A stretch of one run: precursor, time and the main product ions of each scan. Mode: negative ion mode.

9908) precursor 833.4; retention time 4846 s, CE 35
[461.1 639] [461.8 712] [470.8 452] [589.8 1319] [592.1 709] [599.3 9999] [600.5 1457] [766.3 367] [775.1 445]

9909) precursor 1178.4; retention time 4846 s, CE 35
[405.4 539] [447.1 787] [465.3 704] [466.3 817] [506.8 2573] [507.7 784] [524.7 2347] [525.4 1256] [608.2 629] [625.7 948] [668.1 9999] [669.2 3484] [710.0 6757] [711.0 1410] [1129.8 743] [1159.1 624]

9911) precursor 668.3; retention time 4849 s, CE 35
[202.0 1622] [244.0 1288] [262.0 6894] [304.0 1265] [370.0 776] [399.2 951] [405.2 3476] [406.0 552] [425.5 499] [447.0 9999] [452.4 1445] [465.0 3239] [600.5 1164] [606.4 493] [626.4 2925] [650.3 600]

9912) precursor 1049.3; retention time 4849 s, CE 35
[464.9 1147] [466.2 1102] [506.8 3230] [524.9 2140] [548.0 641] [607.5 451] [626.1 331] [668.1 5307] [669.2 1769] [709.9 9999] [727.9 2265] [782.8 312] [796.8 681] [895.5 362] [910.6 497] [929.4 315] [932.0 332] [968.9 872] [1001.7 1401] [1004.5 561] [1029.7 644]

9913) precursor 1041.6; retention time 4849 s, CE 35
[404.1 337] [545.2 995] [631.3 9999] [714.3 392] [730.2 797] [819.5 530] [856.8 2827] [857.4 6659] [903.7 498] [933.3 627] [938.9 685] [980.6 712] [996.8 655]

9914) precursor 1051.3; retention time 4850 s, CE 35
[303.7 473] [507.1 680] [524.8 2401] [525.8 362] [527.0 352] [607.7 737] [668.1 9999] [669.1 1243] [669.9 696] [709.9 8105] [711.0 1721] [711.9 937] [727.8 1534] [729.2 715] [830.0 610]

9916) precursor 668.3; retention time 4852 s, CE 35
[199.7 1170] [262.2 9999] [263.1 1146] [276.1 759] [357.2 1421] [366.0 839] [405.2 1700] [427.6 1225] [447.1 4274] [448.2 2690] [460.8 2988] [465.1 1692] [542.8 694] [608.1 1146] [610.8 1476] [623.4 1503] [626.2 4694] [650.3 1527]

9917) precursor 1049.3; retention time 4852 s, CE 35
[465.2 1124] [507.4 1499] [524.8 881] [525.8 719] [626.1 1015] [668.0 8837] [669.0 594] [709.9 9999] [711.0 1599] [887.9 629] [913.5 385] [1001.9 830]

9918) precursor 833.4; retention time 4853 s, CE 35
[438.9 612] [532.2 353] [585.9 663] [589.7 1589] [590.7 352] [592.2 1122] [599.3 9999] [645.3 447] [674.8 444] [813.3 655]

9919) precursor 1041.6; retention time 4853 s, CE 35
[449.2 637] [545.3 1870] [587.4 411] [631.3 9999] [635.9 467] [668.0 491] [736.4 723] [857.2 9145] [965.4 410] [1013.3 612]

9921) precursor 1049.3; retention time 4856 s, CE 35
[422.9 754] [465.2 405] [525.0 3093] [526.1 644] [608.0 464] [625.7 1154] [668.2 9730] [669.2 500] [710.0 9999] [710.9 998] [727.6 1598] [728.6 799] [829.2 536] [846.3 567] [942.9 468] [980.7 1380]

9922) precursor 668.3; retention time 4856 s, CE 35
[201.9 1158] [262.2 9999] [304.4 795] [322.5 1611] [344.3 925] [405.0 3447] [448.0 1155] [465.0 2002] [540.2 3261] [609.1 2793] [626.3 1451]

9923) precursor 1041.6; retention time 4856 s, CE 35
[630.7 674] [631.3 9999] [819.9 610] [857.3 8822] [963.4 487] [996.4 774]

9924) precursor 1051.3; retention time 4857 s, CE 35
[507.0 451] [525.0 1278] [625.7 1256] [668.1 5366] [669.1 966] [710.0 9999] [711.4 625] [728.0 1760] [828.6 387] [980.3 407]

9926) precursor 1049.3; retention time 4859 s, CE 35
[304.2 528] [507.5 911] [524.9 3979] [525.7 662] [597.4 669] [607.6 379] [608.6 923] [626.1 972] [651.4 601] [668.1 8730] [669.1 3039] [709.8 9999] [710.4 3366] [728.2 2086] [807.7 521] [826.8 1582] [889.4 951] [968.6 870]

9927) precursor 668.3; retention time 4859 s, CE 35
[244.1 1094] [262.0 8896] [262.8 685] [304.7 571] [320.8 1546] [322.5 931] [372.6 619] [402.6 566] [405.2 2208] [447.0 9999] [464.6 524] [465.6 461] [600.7 673] [608.8 1017] [632.6 667] [648.6 1092] [650.2 885]

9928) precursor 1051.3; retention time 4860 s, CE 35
[321.9 608] [422.9 735] [465.1 1312] [506.9 1440] [508.2 407] [524.7 3374] [525.5 502] [526.9 338] [564.2 497] [626.0 1449] [668.1 9999] [668.9 2002] [710.0 9003] [711.1 4008] [712.3 405] [727.9 1744] [810.0 335] [831.6 314] [944.9 321] [1032.4 459]

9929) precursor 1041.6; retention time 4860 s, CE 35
[587.5 343] [631.2 9999] [856.9 3257] [857.5 4528]

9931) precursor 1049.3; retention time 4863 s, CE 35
[465.3 390] [507.0 1286] [524.7 1086] [668.2 7782] [669.0 1229] [710.0 9999] [711.1 881] [727.9 1169] [729.0 518] [979.1 615] [1001.6 545] [1003.1 524]

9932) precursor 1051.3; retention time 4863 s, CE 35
[465.2 2210] [507.1 637] [524.6 893] [526.1 468] [526.9 367] [608.0 466] [625.8 540] [668.1 4277] [669.1 4541] [709.9 9999] [710.9 1218] [711.7 3440] [712.6 436] [727.1 546] [727.8 1921] [819.4 391] [830.7 311] [946.8 452] [970.7 309]

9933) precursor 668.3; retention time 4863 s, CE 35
[262.0 9999] [344.9 847] [399.0 619] [447.2 4870] [447.9 1161] [465.1 1114] [466.0 1068] [609.9 938] [626.4 3257] [650.2 2157]

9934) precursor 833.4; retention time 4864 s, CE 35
[340.9 599] [365.5 435] [461.2 971] [463.1 518] [577.5 1324] [590.1 1478] [599.5 9999] [600.5 3825] [643.5 354]

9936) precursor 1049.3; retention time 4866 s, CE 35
[465.1 1764] [524.9 1738] [625.5 546] [626.7 933] [668.2 5912] [669.1 618] [710.0 9999] [727.8 5258] [838.4 748] [911.7 880] [932.2 730] [969.1 649] [1002.0 361]

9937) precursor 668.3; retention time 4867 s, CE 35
[202.1 987] [244.2 1226] [262.1 9999] [262.8 2420] [303.5 989] [310.2 933] [321.5 986] [405.0 1571] [420.9 701] [427.2 1806] [443.9 771] [446.6 1279] [447.2 8178] [448.1 3559] [465.1 2040] [466.1 1061] [519.9 725] [608.4 1169] [626.2 6825] [627.2 2632] [651.6 843]

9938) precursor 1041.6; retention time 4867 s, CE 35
[470.0 945] [545.3 575] [587.3 670] [631.2 8988] [855.4 329] [857.3 9999] [858.1 740] [994.0 329]

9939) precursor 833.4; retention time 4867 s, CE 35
[340.8 758] [589.8 4973] [590.7 2218] [591.8 884] [597.5 783] [599.3 9999] [600.3 5971] [641.9 1052] [773.0 709] [775.2 442]

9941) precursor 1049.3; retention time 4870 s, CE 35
[422.6 798] [507.2 507] [508.0 1048] [524.7 5634] [608.0 1658] [625.4 987] [668.2 9999] [669.1 1328] [709.9 8778] [710.6 1786] [727.9 3723] [728.8 857] [888.0 758] [960.3 682] [968.8 2209]

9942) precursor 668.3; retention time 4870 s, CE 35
[200.9 555] [202.0 1055] [244.1 1153] [258.3 611] [262.1 5336] [263.1 465] [303.9 1512] [322.8 539] [326.1 403] [345.2 504] [357.2 1007] [400.2 1194] [402.9 513] [405.2 984] [422.8 436] [428.9 922] [447.0 9999] [448.4 1293] [465.1 3008] [466.2 366] [609.0 1551] [624.6 794] [626.0 1670] [627.4 368] [650.2 401]

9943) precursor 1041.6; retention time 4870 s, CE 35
[404.0 472] [529.2 653] [545.5 1103] [631.1 9999] [857.3 7929] [991.3 500] [995.4 421] [1004.0 619] [1024.6 745]

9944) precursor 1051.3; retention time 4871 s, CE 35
[321.7 506] [422.7 436] [465.3 687] [507.3 454] [524.8 1369] [625.8 767] [627.1 311] [668.1 9184] [668.9 1139] [670.2 805] [710.0 9999] [711.0 1848] [727.9 1539] [728.6 345] [828.9 633] [883.3 417] [947.3 347] [1004.9 599]

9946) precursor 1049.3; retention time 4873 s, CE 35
[321.9 1015] [506.9 3554] [524.7 2219] [525.9 1832] [625.6 802] [668.2 9999] [669.2 1117] [709.3 3767] [710.0 9921] [711.0 4965] [727.7 2417] [843.2 738] [1001.3 804] [1005.3 2204]

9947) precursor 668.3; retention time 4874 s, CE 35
[262.1 3784] [303.9 1293] [327.9 1323] [399.3 1284] [405.3 1448] [447.0 9999] [448.5 1036] [464.7 1066] [477.9 619] [483.5 723] [608.6 559] [626.3 3479]

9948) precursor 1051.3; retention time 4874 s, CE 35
[465.2 463] [506.9 1888] [525.1 2379] [607.9 954] [625.7 798] [668.1 9999] [669.1 1644] [670.8 895] [709.9 7358] [711.1 320] [727.8 3889] [729.0 3083]

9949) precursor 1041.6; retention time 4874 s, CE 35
[404.4 454] [545.5 1251] [592.1 2396] [613.4 412] [631.1 9999] [846.4 1455] [856.9 2364] [857.5 1615] [858.5 1108] [880.2 830]

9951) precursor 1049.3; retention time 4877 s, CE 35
[422.9 302] [465.1 1705] [466.2 566] [507.0 1650] [524.9 3842] [526.0 557] [608.2 348] [626.7 594] [668.1 9999] [669.2 927] [710.1 6362] [711.0 378] [727.7 1878] [739.7 513] [780.6 322] [979.8 566]

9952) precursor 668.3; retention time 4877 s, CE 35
[201.8 517] [262.0 3435] [262.7 508] [303.7 544] [399.2 991] [405.1 1036] [446.3 1445] [447.0 9999] [447.8 431] [465.1 4716] [466.3 1565] [507.0 668] [516.1 625] [566.0 947] [596.0 898] [598.9 1097] [609.1 945] [611.9 1247] [626.1 2783]

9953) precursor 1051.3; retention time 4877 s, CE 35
[506.9 1617] [524.7 3737] [625.9 1091] [668.1 9247] [669.0 1445] [670.0 597] [710.1 9999] [711.1 3791] [727.9 5039] [728.9 303] [1005.1 384]

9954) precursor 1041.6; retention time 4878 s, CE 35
[631.2 9999] [857.3 4448] [964.3 709]

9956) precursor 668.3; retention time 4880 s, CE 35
[202.0 3401] [244.2 1714] [262.1 6215] [368.4 821] [399.2 568] [447.1 9999] [465.1 5746] [626.1 2824]

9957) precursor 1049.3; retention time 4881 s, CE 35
[321.7 1774] [465.1 1637] [506.9 3037] [525.0 1097] [549.0 879] [607.2 1522] [625.8 3784] [668.1 8866] [669.4 1365] [709.5 7055] [710.2 9999] [727.7 5165] [728.4 3491] [829.0 898] [885.7 1240] [887.9 3762]
